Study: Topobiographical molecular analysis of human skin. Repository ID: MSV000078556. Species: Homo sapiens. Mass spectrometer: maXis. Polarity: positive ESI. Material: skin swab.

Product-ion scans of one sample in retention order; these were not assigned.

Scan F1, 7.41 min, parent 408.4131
#m/z | интенсивность
121.0302 | 97
133.0870 | 287
151.0927 | 136
177.1100 | 121
195.1218 | 483
196.1278 | 112
285.2841 | 196
304.2979 | 94
391.3403 | 999
392.3451 | 498

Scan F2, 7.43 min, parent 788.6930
#m/z | интенсивность
117.0715 | 193
117.0910 | 400
173.1540 | 999
231.1975 | 592
232.1960 | 207
289.2364 | 285
290.2480 | 200
349.2652 | 278
771.5787 | 663
773.6102 | 243

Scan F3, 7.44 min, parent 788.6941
#m/z | интенсивность
115.1122 | 352
173.1516 | 999
175.1310 | 314
231.1974 | 522
337.0895 | 163
347.2803 | 295
405.3237 | 251
496.8183 | 163
570.1527 | 163
772.5786 | 258

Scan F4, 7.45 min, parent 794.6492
#m/z | интенсивность
307.2603 | 360
322.0825 | 306
337.1023 | 373
481.2827 | 999
482.2744 | 653
501.2953 | 320
553.2606 | 453
650.3221 | 333
725.3970 | 346
737.4899 | 320

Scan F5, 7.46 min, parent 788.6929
#m/z | интенсивность
102.0992 | 454
112.0854 | 509
119.0892 | 472
121.0631 | 454
173.1528 | 763
231.1921 | 999
291.2127 | 745
337.0929 | 472
723.4058 | 472
771.5762 | 654

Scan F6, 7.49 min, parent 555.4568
#m/z | интенсивность
243.1497 | 107
278.2221 | 107
295.7065 | 115
309.2794 | 999
310.2794 | 221
546.8826 | 142
547.3779 | 150
547.8918 | 174
549.3620 | 237
553.3867 | 122

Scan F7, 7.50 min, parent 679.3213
#m/z | интенсивность
155.1302 | 27
296.1101 | 26
337.1048 | 428
338.1069 | 116
365.1365 | 999
366.1385 | 215
367.1497 | 41
368.1423 | 30
677.4359 | 33
677.4838 | 31

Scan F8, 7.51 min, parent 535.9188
#m/z | интенсивность
133.0833 | 158
309.2801 | 999
310.2821 | 243
457.3490 | 211
524.8673 | 435
525.3708 | 192
527.3481 | 118
533.3812 | 646
533.8890 | 227
534.3849 | 166

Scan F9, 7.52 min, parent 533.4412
#m/z | интенсивность
133.0861 | 123
177.1107 | 114
265.2576 | 123
309.2786 | 999
310.2815 | 217
457.3516 | 120
524.8716 | 503
527.3510 | 188
527.8559 | 152
531.3790 | 107

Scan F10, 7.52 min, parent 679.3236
#m/z | интенсивность
176.1293 | 25
180.0934 | 23
323.1895 | 24
337.1057 | 394
338.1084 | 104
339.1296 | 26
365.1357 | 999
366.1388 | 251
367.1414 | 48
525.1791 | 25

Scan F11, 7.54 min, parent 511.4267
#m/z | интенсивность
121.1031 | 258
309.2776 | 999
310.2814 | 470
502.8614 | 443
503.3649 | 523
503.8661 | 371
505.3457 | 417
505.8385 | 324
509.3580 | 245
509.3919 | 205

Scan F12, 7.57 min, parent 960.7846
#m/z | интенсивность
232.1353 | 111
290.9532 | 108
309.2789 | 999
310.2870 | 142
320.2121 | 94
365.1380 | 149
578.3285 | 97
774.9165 | 94
945.6681 | 87
946.6830 | 90

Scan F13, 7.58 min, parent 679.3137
#m/z | интенсивность
337.1066 | 408
338.1104 | 68
339.1026 | 36
365.1360 | 999
366.1395 | 231
367.1421 | 38
481.2678 | 25
530.2902 | 25
633.9438 | 27
676.4693 | 46

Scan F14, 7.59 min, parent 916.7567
#m/z | интенсивность
221.1395 | 113
247.9314 | 120
309.2785 | 999
310.2827 | 328
411.9333 | 164
545.9636 | 113
565.9692 | 255
677.9771 | 221
789.9916 | 328
899.6345 | 126

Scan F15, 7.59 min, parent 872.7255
#m/z | интенсивность
95.0829 | 136
105.0330 | 63
106.0727 | 61
309.2799 | 999
310.2832 | 211
311.2863 | 94
338.0613 | 68
855.5980 | 75
856.6008 | 117
857.6033 | 63

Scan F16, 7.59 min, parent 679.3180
#m/z | интенсивность
253.1875 | 28
337.1048 | 525
338.1089 | 82
341.1793 | 28
352.8117 | 29
365.1361 | 999
366.1397 | 330
367.1472 | 36
437.2585 | 30
662.4963 | 29

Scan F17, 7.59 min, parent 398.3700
#m/z | интенсивность
111.0859 | 76
125.0840 | 86
126.9789 | 80
163.1480 | 80
207.1585 | 80
256.0586 | 86
350.3075 | 83
380.3145 | 999
381.3174 | 180
396.3673 | 111

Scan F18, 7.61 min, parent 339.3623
#m/z | интенсивность
105.0348 | 86
121.1015 | 87
125.0950 | 52
139.1104 | 54
163.0743 | 57
191.1805 | 55
233.2257 | 51
303.3046 | 107
321.3159 | 112
337.1059 | 999

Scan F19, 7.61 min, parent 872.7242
#m/z | интенсивность
139.1139 | 71
232.1320 | 71
273.2534 | 96
309.2785 | 999
310.2842 | 208
399.2224 | 71
845.0056 | 77
855.6057 | 214
856.6170 | 134
869.6294 | 85

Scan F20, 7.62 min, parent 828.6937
#m/z | интенсивность
97.1004 | 45
125.0950 | 54
175.1265 | 46
309.1891 | 45
309.2781 | 999
310.2825 | 171
311.2850 | 46
811.5760 | 123
812.5931 | 87
813.5884 | 53

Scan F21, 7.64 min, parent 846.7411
#m/z | интенсивность
115.1098 | 628
173.1533 | 679
231.1981 | 743
287.8378 | 372
313.2019 | 692
331.2146 | 999
350.1945 | 397
551.4358 | 500
552.4338 | 359
830.6300 | 461

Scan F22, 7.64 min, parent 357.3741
#m/z | интенсивность
95.0881 | 86
99.1139 | 43
105.0330 | 356
123.1170 | 64
143.1098 | 59
149.1322 | 54
162.9498 | 43
163.0747 | 999
265.2574 | 79
303.3120 | 49

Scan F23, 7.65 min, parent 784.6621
#m/z | интенсивность
97.1014 | 46
133.1021 | 46
135.1121 | 49
221.1351 | 45
309.2781 | 999
310.2824 | 213
473.3092 | 51
767.5503 | 140
768.5532 | 148
781.5020 | 104

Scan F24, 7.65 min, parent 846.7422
#m/z | интенсивность
115.1109 | 432
173.1520 | 999
231.1921 | 574
232.1960 | 268
233.1770 | 291
289.2386 | 358
295.2006 | 298
313.2050 | 276
347.2703 | 335
829.6179 | 477

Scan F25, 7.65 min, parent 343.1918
#m/z | интенсивность
105.0339 | 480
106.0368 | 78
125.1372 | 52
163.0759 | 999
164.0795 | 118
310.2120 | 67
313.1956 | 45
331.2126 | 56
341.2656 | 73
341.3994 | 47

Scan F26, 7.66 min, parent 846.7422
#m/z | интенсивность
115.1103 | 297
117.0907 | 169
173.1512 | 999
174.1575 | 283
231.1935 | 461
232.2018 | 196
289.2363 | 297
707.4949 | 182
829.6348 | 515
830.6326 | 347

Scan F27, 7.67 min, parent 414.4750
#m/z | интенсивность
113.1298 | 78
123.0818 | 67
141.9563 | 93
239.1176 | 80
248.1133 | 72
352.3889 | 88
378.4046 | 80
379.3941 | 65
396.4191 | 999
397.4251 | 380

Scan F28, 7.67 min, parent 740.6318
#m/z | интенсивность
133.0855 | 51
177.1112 | 55
221.1370 | 76
309.2794 | 999
310.2816 | 286
311.2844 | 60
723.5212 | 321
724.5273 | 77
737.4841 | 70
738.5025 | 60

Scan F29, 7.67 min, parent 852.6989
#m/z | интенсивность
133.0861 | 625
278.0993 | 649
309.2792 | 575
337.1026 | 599
509.3429 | 824
563.3839 | 599
665.2979 | 599
811.1945 | 575
848.6480 | 999
849.6376 | 625

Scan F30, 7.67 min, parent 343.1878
#m/z | интенсивность
105.0333 | 277
106.0767 | 60
142.0748 | 60
163.0759 | 999
164.0780 | 126
193.1611 | 62
212.0747 | 53
325.2909 | 57
331.2199 | 53
340.3936 | 55

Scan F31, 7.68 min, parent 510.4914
#m/z | интенсивность
133.0867 | 195
177.1115 | 150
211.2437 | 108
283.1759 | 322
299.2902 | 214
300.2946 | 62
343.3147 | 111
493.4080 | 999
494.4148 | 387
495.4218 | 68

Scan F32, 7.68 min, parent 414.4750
#m/z | интенсивность
147.0659 | 60
363.2125 | 62
378.4045 | 109
379.4034 | 81
396.3740 | 68
396.4197 | 999
397.4225 | 518
398.4246 | 117
405.3112 | 65
412.3624 | 187

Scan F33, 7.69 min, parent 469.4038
#m/z | интенсивность
117.0907 | 270
119.0870 | 359
157.1100 | 314
195.1266 | 292
219.1686 | 270
279.2342 | 292
425.3344 | 292
449.3866 | 707
450.3884 | 999
451.4012 | 292

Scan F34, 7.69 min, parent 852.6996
#m/z | интенсивность
160.9787 | 648
217.0955 | 837
255.1872 | 675
396.4463 | 675
413.2954 | 675
483.3192 | 702
553.2833 | 648
674.2762 | 702
849.2584 | 729
849.6417 | 999

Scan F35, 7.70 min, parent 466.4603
#m/z | интенсивность
133.0848 | 200
141.1644 | 56
177.1137 | 137
221.1350 | 48
239.1490 | 423
240.1490 | 48
299.2940 | 67
300.3012 | 49
449.3824 | 999
450.3865 | 333

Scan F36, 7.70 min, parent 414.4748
#m/z | интенсивность
357.1078 | 112
366.4109 | 142
378.4162 | 112
395.3454 | 112
396.4208 | 999
397.3377 | 134
397.4226 | 569
399.3202 | 138
411.3066 | 121
412.3749 | 228

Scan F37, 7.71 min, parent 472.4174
#m/z | интенсивность
121.1047 | 568
133.1090 | 534
197.1314 | 568
357.2395 | 586
375.2540 | 586
425.3431 | 792
426.3506 | 517
453.3335 | 947
454.3444 | 638
470.3733 | 999

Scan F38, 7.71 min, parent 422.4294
#m/z | интенсивность
133.0854 | 267
177.1082 | 163
195.1229 | 557
196.1255 | 167
275.2733 | 97
299.2895 | 193
337.1003 | 119
361.3281 | 167
405.3568 | 999
406.3657 | 360

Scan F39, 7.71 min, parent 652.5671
#m/z | интенсивность
173.1341 | 29
175.1412 | 31
309.2786 | 419
310.2831 | 68
337.1046 | 999
338.1086 | 291
397.3311 | 31
636.4726 | 62
637.4941 | 60
650.3926 | 32

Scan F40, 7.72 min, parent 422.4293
#m/z | интенсивность
133.0854 | 209
151.0952 | 47
177.1113 | 112
195.1229 | 467
299.2933 | 59
361.3332 | 41
375.3261 | 36
405.3562 | 999
406.3606 | 211
407.3555 | 48

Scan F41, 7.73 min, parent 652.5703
#m/z | интенсивность
109.1040 | 41
233.1844 | 34
309.2789 | 197
310.2777 | 70
337.1052 | 999
338.1055 | 192
339.1107 | 80
599.3961 | 34
635.4743 | 41
636.4805 | 44

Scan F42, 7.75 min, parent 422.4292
#m/z | интенсивность
121.1003 | 406
133.0869 | 455
177.1131 | 554
195.1204 | 999
196.1247 | 346
233.1844 | 307
327.2805 | 277
339.3271 | 297
405.3579 | 841
406.3639 | 455

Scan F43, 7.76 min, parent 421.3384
#m/z | интенсивность
145.1052 | 394
155.1773 | 342
195.1245 | 776
339.1770 | 394
342.1788 | 329
377.3243 | 697
383.3359 | 999
385.3365 | 329
405.3556 | 394
406.3512 | 329

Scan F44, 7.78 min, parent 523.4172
#m/z | интенсивность
107.0823 | 237
119.0848 | 344
121.1024 | 221
309.2786 | 999
310.2839 | 262
479.3858 | 328
503.3838 | 262
521.2190 | 516
521.3444 | 614
521.3824 | 287

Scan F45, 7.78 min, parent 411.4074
#m/z | интенсивность
95.0880 | 448
107.0481 | 810
119.0859 | 413
142.0747 | 396
145.1026 | 396
359.2560 | 413
370.2024 | 413
371.2377 | 413
396.4184 | 999
397.4261 | 534

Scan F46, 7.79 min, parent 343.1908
#m/z | интенсивность
105.0336 | 476
106.0356 | 60
141.1283 | 63
163.0744 | 999
164.0791 | 192
165.0834 | 60
237.0956 | 63
301.1361 | 63
309.2097 | 57
341.3904 | 68

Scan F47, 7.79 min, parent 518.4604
#m/z | интенсивность
227.1270 | 541
228.1292 | 159
243.1219 | 149
245.1384 | 999
246.1412 | 104
309.2790 | 123
313.2734 | 668
314.2790 | 323
483.3665 | 362
484.3720 | 110

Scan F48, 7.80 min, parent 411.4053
#m/z | интенсивность
105.0674 | 492
135.0865 | 338
182.1114 | 338
185.1333 | 394
245.1562 | 338
245.2309 | 338
301.0706 | 380
349.2797 | 366
393.3526 | 352
396.4134 | 999

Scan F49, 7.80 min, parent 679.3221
#m/z | интенсивность
191.1847 | 26
249.1584 | 27
253.1997 | 26
337.1035 | 468
338.1083 | 67
365.1350 | 999
366.1374 | 274
676.4797 | 27
677.4712 | 33
677.5530 | 29

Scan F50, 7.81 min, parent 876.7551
#m/z | интенсивность
133.0875 | 795
257.1984 | 530
271.0786 | 510
349.1869 | 571
514.3094 | 551
543.4365 | 510
689.3361 | 551
859.6295 | 795
860.6381 | 999
874.6459 | 591

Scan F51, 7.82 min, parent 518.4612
#m/z | интенсивность
123.0773 | 231
227.1268 | 999
243.1216 | 560
245.1392 | 774
313.2729 | 959
314.2772 | 315
481.3531 | 543
482.3524 | 256
483.3679 | 965
484.3716 | 439

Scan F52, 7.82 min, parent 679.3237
#m/z | интенсивность
143.1089 | 25
185.1198 | 22
337.1035 | 470
338.1092 | 128
339.1084 | 30
365.1369 | 999
366.1393 | 197
367.1353 | 66
414.7598 | 23
677.5196 | 35

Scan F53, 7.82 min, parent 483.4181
#m/z | интенсивность
106.0705 | 370
125.0059 | 321
171.0989 | 345
227.1244 | 999
228.1686 | 321
239.2343 | 493
460.3200 | 321
465.3599 | 333
467.3578 | 321
481.3598 | 974

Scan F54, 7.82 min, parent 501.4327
#m/z | интенсивность
95.0829 | 132
107.0883 | 163
227.1286 | 507
228.1289 | 144
243.1225 | 144
245.1373 | 541
313.2715 | 333
481.3544 | 193
483.3699 | 999
484.3664 | 212

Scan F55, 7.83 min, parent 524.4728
#m/z | интенсивность
112.0854 | 314
133.0860 | 558
181.9979 | 267
205.1030 | 418
247.1995 | 267
310.2776 | 279
507.4142 | 616
521.3407 | 999
522.2203 | 395
522.3489 | 929

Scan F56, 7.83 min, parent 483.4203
#m/z | интенсивность
125.0957 | 565
141.1131 | 949
171.1026 | 999
189.1125 | 515
227.1290 | 804
228.1261 | 415
239.2363 | 641
435.3728 | 465
445.3596 | 521
481.3564 | 553

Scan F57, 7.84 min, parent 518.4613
#m/z | интенсивность
97.0990 | 72
125.0961 | 109
177.0844 | 51
227.1271 | 750
228.1303 | 48
245.1384 | 480
313.2728 | 410
314.2816 | 80
483.3672 | 999
484.3672 | 308

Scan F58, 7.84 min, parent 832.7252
#m/z | интенсивность
125.0948 | 461
215.1517 | 359
221.1379 | 538
522.3572 | 448
523.3594 | 999
524.3735 | 346
529.3156 | 435
815.6115 | 704
816.6095 | 602
817.6260 | 359

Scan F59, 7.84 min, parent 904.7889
#m/z | интенсивность
115.1093 | 428
117.0907 | 464
123.1170 | 446
173.1528 | 999
231.1948 | 910
233.0718 | 446
826.7548 | 517
887.6690 | 589
888.6447 | 696
902.8967 | 464

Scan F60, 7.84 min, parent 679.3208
#m/z | интенсивность
157.0551 | 38
208.0719 | 35
265.1698 | 40
337.1033 | 651
338.1069 | 135
339.1100 | 66
364.1184 | 35
365.1342 | 999
366.1384 | 220
367.1397 | 96

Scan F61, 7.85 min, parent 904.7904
#m/z | интенсивность
115.1108 | 999
117.0893 | 356
173.1524 | 712
175.1297 | 391
231.1953 | 655
289.2398 | 655
337.0988 | 459
453.2367 | 322
888.6586 | 379
901.5993 | 402

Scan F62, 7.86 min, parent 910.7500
#m/z | интенсивность
195.0195 | 324
337.1328 | 366
360.3233 | 366
579.2985 | 366
679.4537 | 352
846.8149 | 352
906.7010 | 830
907.6907 | 999
908.7021 | 450
909.1526 | 436

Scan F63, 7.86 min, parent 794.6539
#m/z | интенсивность
105.0348 | 511
147.1238 | 511
365.1322 | 859
417.1318 | 534
669.4319 | 534
759.5342 | 558
774.5966 | 627
790.5979 | 906
791.6072 | 906
794.6465 | 999

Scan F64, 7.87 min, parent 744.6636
#m/z | интенсивность
133.0847 | 272
177.1153 | 158
221.1348 | 232
329.1714 | 140
357.3377 | 329
463.3966 | 140
503.3044 | 223
727.5540 | 999
728.5574 | 386
729.5483 | 180

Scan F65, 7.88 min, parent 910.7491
#m/z | интенсивность
158.0884 | 430
163.1097 | 482
187.1053 | 465
289.2292 | 396
337.1089 | 500
749.5526 | 396
893.6672 | 465
906.6973 | 723
907.7043 | 999
908.7136 | 448

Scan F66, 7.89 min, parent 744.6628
#m/z | интенсивность
117.0944 | 210
133.0862 | 400
177.1121 | 329
231.1941 | 210
313.3124 | 159
337.1035 | 194
357.3343 | 147
727.5564 | 999
728.5580 | 591
729.5646 | 186

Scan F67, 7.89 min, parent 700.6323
#m/z | интенсивность
91.0584 | 144
177.1136 | 385
184.0717 | 152
222.1351 | 132
309.1914 | 160
313.3054 | 136
343.1504 | 156
639.5073 | 164
683.5293 | 999
684.5292 | 538

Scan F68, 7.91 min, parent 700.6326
#m/z | интенсивность
133.0863 | 234
163.0773 | 107
177.1119 | 205
221.1369 | 170
265.1659 | 107
309.1917 | 107
313.3091 | 186
683.5300 | 999
684.5320 | 504
685.5321 | 106

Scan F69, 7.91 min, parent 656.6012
#m/z | интенсивность
133.0845 | 162
177.1142 | 148
265.1655 | 144
283.1682 | 130
338.1032 | 159
371.2222 | 148
415.2558 | 177
639.5034 | 999
640.5048 | 555
653.4406 | 177

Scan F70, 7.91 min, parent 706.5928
#m/z | интенсивность
134.0901 | 20
338.1119 | 32
365.1354 | 999
366.1393 | 157
367.1392 | 38
368.1358 | 26
378.3347 | 28
702.5671 | 31
703.4950 | 22
703.5629 | 32

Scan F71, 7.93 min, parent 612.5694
#m/z | интенсивность
89.0585 | 97
133.0864 | 148
177.1120 | 117
265.1652 | 71
309.1906 | 93
313.3113 | 117
327.1976 | 119
371.2264 | 151
595.4794 | 999
596.4832 | 343

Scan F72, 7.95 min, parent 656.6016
#m/z | интенсивность
133.0889 | 193
177.1119 | 122
221.1421 | 129
239.1451 | 89
313.3042 | 132
314.3138 | 127
339.1125 | 108
415.2510 | 205
639.5026 | 999
640.5071 | 541

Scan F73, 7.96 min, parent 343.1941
#m/z | интенсивность
105.0337 | 559
106.0394 | 122
107.0433 | 61
107.9668 | 64
109.0998 | 61
111.1192 | 61
163.0746 | 999
164.0816 | 114
282.1989 | 56
341.2008 | 61

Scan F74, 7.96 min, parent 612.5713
#m/z | интенсивность
133.0857 | 122
177.1115 | 147
221.1381 | 52
313.3080 | 125
357.3338 | 97
371.2275 | 192
551.4562 | 50
595.4770 | 999
596.4842 | 352
597.4828 | 80

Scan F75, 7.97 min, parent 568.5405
#m/z | интенсивность
133.0861 | 129
177.1112 | 101
221.1378 | 79
265.1641 | 35
313.3091 | 112
327.2022 | 195
357.3354 | 112
551.4522 | 999
552.4545 | 312
553.4584 | 71

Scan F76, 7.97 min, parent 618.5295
#m/z | интенсивность
251.1225 | 454
307.1451 | 418
311.2214 | 490
327.1869 | 436
411.3553 | 436
421.3210 | 581
581.2481 | 527
615.5198 | 999
616.4573 | 563
616.4992 | 436

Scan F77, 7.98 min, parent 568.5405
#m/z | интенсивность
133.0862 | 144
177.1122 | 130
221.1383 | 80
265.1658 | 36
313.3107 | 107
327.2021 | 214
357.3363 | 93
551.4522 | 999
552.4553 | 415
553.4556 | 74

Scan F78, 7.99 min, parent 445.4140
#m/z | интенсивность
119.0824 | 373
141.0506 | 293
163.1530 | 303
273.1895 | 464
287.2015 | 484
425.3488 | 414
427.3558 | 999
428.3576 | 575
429.3700 | 414
442.3584 | 333

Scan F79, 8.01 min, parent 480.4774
#m/z | интенсивность
133.0857 | 147
177.1123 | 90
221.1373 | 26
239.1486 | 262
240.1511 | 27
313.3096 | 56
357.3369 | 32
463.3992 | 999
464.4023 | 324
465.4025 | 43

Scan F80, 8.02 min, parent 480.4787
#m/z | интенсивность
133.0858 | 166
177.1126 | 79
221.1374 | 28
239.1494 | 229
240.1513 | 34
313.3101 | 62
357.3360 | 30
463.4000 | 999
464.4028 | 323
465.4052 | 43

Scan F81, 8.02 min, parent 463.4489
#m/z | интенсивность
111.1172 | 155
133.0854 | 919
141.1640 | 171
151.0971 | 184
177.1104 | 380
219.1129 | 188
239.1502 | 999
240.1528 | 150
313.3075 | 180
419.3757 | 259

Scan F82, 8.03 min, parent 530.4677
#m/z | интенсивность
130.9935 | 774
137.1279 | 999
142.9364 | 806
199.1365 | 709
210.1249 | 838
254.1404 | 741
267.2690 | 774
295.1120 | 741
411.2249 | 741
528.3413 | 870

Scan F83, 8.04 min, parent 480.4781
#m/z | интенсивность
133.0859 | 119
177.1096 | 88
225.2577 | 38
239.1484 | 361
313.3095 | 67
357.3355 | 46
419.3735 | 35
463.3988 | 999
464.4015 | 264
465.4029 | 52

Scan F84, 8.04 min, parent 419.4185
#m/z | интенсивность
127.1485 | 93
133.0865 | 739
151.0962 | 226
177.1106 | 211
195.1216 | 999
225.2597 | 82
313.3068 | 185
331.3200 | 89
337.1048 | 67
375.3445 | 176

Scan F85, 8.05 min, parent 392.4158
#m/z | интенсивность
133.0857 | 247
134.0872 | 41
141.1637 | 40
151.0961 | 999
152.1013 | 90
225.2578 | 38
313.3098 | 43
375.3472 | 913
376.3488 | 220
377.3552 | 58

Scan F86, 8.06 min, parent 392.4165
#m/z | интенсивность
133.0853 | 247
134.0887 | 42
151.0964 | 999
152.0999 | 105
155.1815 | 62
225.2563 | 77
313.3098 | 83
375.3455 | 954
376.3483 | 349
377.3451 | 39

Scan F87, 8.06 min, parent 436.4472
#m/z | интенсивность
133.0850 | 176
141.1595 | 35
177.1095 | 58
195.1224 | 270
196.1240 | 97
313.3093 | 58
331.3240 | 35
419.3716 | 999
420.3742 | 230
421.3756 | 93

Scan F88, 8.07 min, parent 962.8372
#m/z | интенсивность
115.1121 | 666
173.1533 | 806
174.1530 | 666
231.1966 | 999
289.2395 | 561
290.2429 | 736
348.2881 | 508
365.1371 | 578
945.6861 | 964
946.6945 | 491

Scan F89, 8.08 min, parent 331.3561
#m/z | интенсивность
105.0331 | 417
106.0372 | 75
107.0701 | 165
122.9626 | 67
128.1464 | 67
141.0882 | 64
146.9815 | 64
149.0588 | 999
149.1006 | 67
150.0677 | 67

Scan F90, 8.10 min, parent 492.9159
#m/z | интенсивность
115.1100 | 472
173.1523 | 769
231.1926 | 318
243.1757 | 305
481.8716 | 439
482.3671 | 481
482.8792 | 523
484.3484 | 999
484.8502 | 610
490.3846 | 251

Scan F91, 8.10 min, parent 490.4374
#m/z | интенсивность
115.1111 | 254
173.1532 | 659
214.1577 | 405
231.1959 | 500
269.7241 | 254
272.1951 | 273
481.8732 | 999
482.3781 | 537
484.3508 | 707
484.8552 | 339

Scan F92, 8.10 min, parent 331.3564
#m/z | интенсивность
105.0327 | 459
106.0398 | 56
149.0592 | 999
150.0643 | 118
163.0793 | 64
198.0913 | 64
228.8902 | 59
251.1068 | 62
259.2177 | 67
284.2870 | 75

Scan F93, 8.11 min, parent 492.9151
#m/z | интенсивность
115.1111 | 392
173.1528 | 536
231.1961 | 317
233.1718 | 302
481.8744 | 871
482.3703 | 536
482.8753 | 449
484.3474 | 999
484.8491 | 599
490.3842 | 332

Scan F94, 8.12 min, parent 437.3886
#m/z | интенсивность
119.0811 | 999
143.0856 | 711
145.0982 | 692
173.1313 | 769
185.1361 | 692
213.1250 | 807
215.1450 | 634
239.1437 | 730
263.1794 | 827
419.3290 | 711

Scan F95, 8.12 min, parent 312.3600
#m/z | интенсивность
105.0323 | 423
113.0811 | 250
139.9922 | 250
143.1075 | 261
149.0600 | 999
232.1834 | 250
232.9323 | 282
251.1161 | 271
290.2004 | 261
297.2708 | 282

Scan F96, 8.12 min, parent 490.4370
#m/z | интенсивность
115.1128 | 367
117.0887 | 344
173.1549 | 419
269.7234 | 187
298.7363 | 198
481.8713 | 999
482.3750 | 411
482.8780 | 228
484.3488 | 359
484.8512 | 258

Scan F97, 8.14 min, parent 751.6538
#m/z | интенсивность
115.1111 | 484
117.0911 | 999
173.1546 | 515
265.8404 | 921
277.2377 | 468
407.9731 | 468
743.0412 | 562
743.5618 | 546
747.4879 | 515
748.5151 | 468

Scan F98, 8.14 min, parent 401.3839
#m/z | интенсивность
95.0842 | 333
105.0705 | 564
149.0968 | 259
183.1192 | 361
219.2097 | 407
291.2660 | 999
292.2661 | 536
383.3280 | 379
384.3366 | 342
399.3042 | 324

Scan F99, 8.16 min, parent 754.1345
#m/z | интенсивность
115.1111 | 240
173.1520 | 197
231.1923 | 104
233.1772 | 93
365.1370 | 68
743.0422 | 90
744.0677 | 75
751.5762 | 999
752.0738 | 931
752.5775 | 391

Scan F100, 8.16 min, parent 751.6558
#m/z | интенсивность
115.0857 | 262
115.1124 | 504
117.0884 | 252
169.1209 | 242
173.1544 | 999
233.1741 | 572
365.1340 | 727
743.0674 | 630
748.5969 | 252
749.5298 | 281
